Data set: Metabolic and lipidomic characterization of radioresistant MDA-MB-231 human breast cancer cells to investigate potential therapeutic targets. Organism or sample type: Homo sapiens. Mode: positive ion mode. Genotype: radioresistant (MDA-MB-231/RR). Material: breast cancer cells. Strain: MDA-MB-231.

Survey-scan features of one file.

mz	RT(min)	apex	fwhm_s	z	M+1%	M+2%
811.5	1.32	2.2e4	5	-	-	-
575.6	1.32	2.2e4	8	-	-	-
641.9	1.32	2.0e4	5	-	-	-
804.9	1.32	4.3e4	8	1	44	-
734.6	1.32	3.4e4	5	-	-	-
825.2	1.32	2.6e4	3	1	81	-
986.2	1.32	2.5e4	10	1	57	-
798.3	1.32	2.2e4	2	-	-	-
622.5	1.32	2.1e4	4	-	-	-
822.9	1.32	2.1e4	3	-	-	-
1008.5	1.32	2.0e4	4	-	-	-
606.4	1.33	3.1e4	2	-	-	-
576.1	1.33	3.0e4	6	-	-	-
1044.8	1.33	2.3e4	3	-	-	-
794.5	1.33	2.3e4	6	-	-	-
583.2	1.33	2.1e4	2	-	-	-
816.1	1.33	3.1e4	3	-	-	-
616.8	1.33	2.8e4	5	-	-	-
783.4	1.33	2.8e4	6	-	-	-
1036.6	1.33	2.7e4	1	-	-	-
795.0	1.33	2.0e4	1	-	-	-
578.0	1.33	3.7e4	5	-	-	-
683.9	1.33	3.6e4	2	-	-	-
720.6	1.33	3.5e4	1	-	-	-
762.5	1.33	3.0e4	5	-	-	-
508.6	1.33	3.0e4	6	-	-	-
746.5	1.33	2.9e4	8	-	-	-
834.9	1.33	2.8e4	6	-	-	-
747.4	1.33	2.6e4	6	-	-	-
614.0	1.33	2.3e4	1	-	-	-
592.4	1.33	3.4e4	6	-	-	-
685.2	1.33	2.6e4	1	-	-	-
782.5	1.33	2.6e4	4	-	-	-
790.6	1.33	2.5e4	7	-	-	-
688.8	1.33	2.2e4	4	-	-	-
985.2	1.33	2.9e4	5	-	-	-
1035.9	1.33	2.8e4	5	1	100	-
641.6	1.33	2.5e4	2	-	-	-
687.0	1.33	2.3e4	5	-	-	-
617.2	1.33	2.1e4	2	-	-	-
822.6	1.34	3.0e4	1	-	-	-
1168.5	1.34	2.5e4	8	1	104	-
599.0	1.34	2.2e4	9	-	-	-
671.0	1.34	2.0e4	5	-	-	-
789.8	1.34	3.2e4	2	-	-	-
734.4	1.34	2.9e4	1	-	-	-
1041.4	1.34	2.7e4	2	-	-	-
577.9	1.34	3.5e4	10	-	-	-
833.3	1.34	3.0e4	3	-	-	-
775.2	1.34	2.8e4	4	-	-	-
704.3	1.34	2.5e4	9	-	-	-
798.6	1.34	2.9e4	4	-	-	-
824.2	1.34	2.4e4	9	-	-	-
813.6	1.34	2.1e4	11	-	-	-
706.6	1.34	2.0e4	4	-	-	-
626.9	1.34	3.4e4	9	-	-	-
612.8	1.34	3.3e4	8	-	-	-
808.1	1.34	2.2e4	2	-	-	-
522.6	1.34	2.2e4	3	-	-	-
1033.3	1.34	2.0e4	3	-	-	-
828.9	1.35	2.2e4	6	-	-	-
812.9	1.35	2.1e4	1	-	-	-
822.8	1.35	2.6e4	13	-	-	-
783.7	1.35	2.2e4	6	-	-	-
826.2	1.35	2.1e4	3	-	-	-
758.1	1.35	3.4e4	1	-	-	-
579.9	1.35	2.6e4	5	-	-	-
629.0	1.35	2.4e4	2	-	-	-
748.3	1.35	2.4e4	4	-	-	-
772.5	1.35	2.2e4	4	-	-	-
849.0	1.35	2.1e4	2	-	-	-
702.5	1.35	2.0e4	5	-	-	-
768.4	1.35	2.8e4	7	-	-	-
718.3	1.35	2.8e4	3	-	-	-
782.4	1.35	2.5e4	11	-	-	-
1016.1	1.35	2.1e4	1	-	-	-
985.4	1.36	3.0e4	11	-	-	-
831.9	1.36	2.6e4	6	-	-	-
811.2	1.36	2.2e4	6	-	-	-
1037.3	1.36	2.0e4	3	1	84	-
793.4	1.36	2.9e4	3	-	-	-
615.0	1.36	2.8e4	8	-	-	-
684.1	1.36	2.7e4	13	-	-	-
577.2	1.36	2.5e4	2	-	-	-
623.5	1.36	2.4e4	3	-	-	-
686.3	1.36	2.3e4	2	-	-	-
1009.7	1.36	3.3e4	3	-	-	-
702.9	1.36	2.2e4	4	-	-	-
774.3	1.36	2.3e4	2	-	-	-
1038.9	1.36	2.2e4	4	-	-	-
792.4	1.36	2.1e4	1	-	-	-
817.2	1.36	3.8e4	10	-	-	-
577.6	1.36	2.9e4	12	-	-	-
1036.4	1.36	2.7e4	2	-	-	-
795.4	1.36	2.4e4	7	-	-	-
831.3	1.36	2.2e4	10	-	-	-
584.1	1.36	2.2e4	3	-	-	-
590.4	1.36	2.2e4	3	-	-	-
639.0	1.36	2.0e4	2	-	-	-
627.0	1.37	3.3e4	11	-	-	-
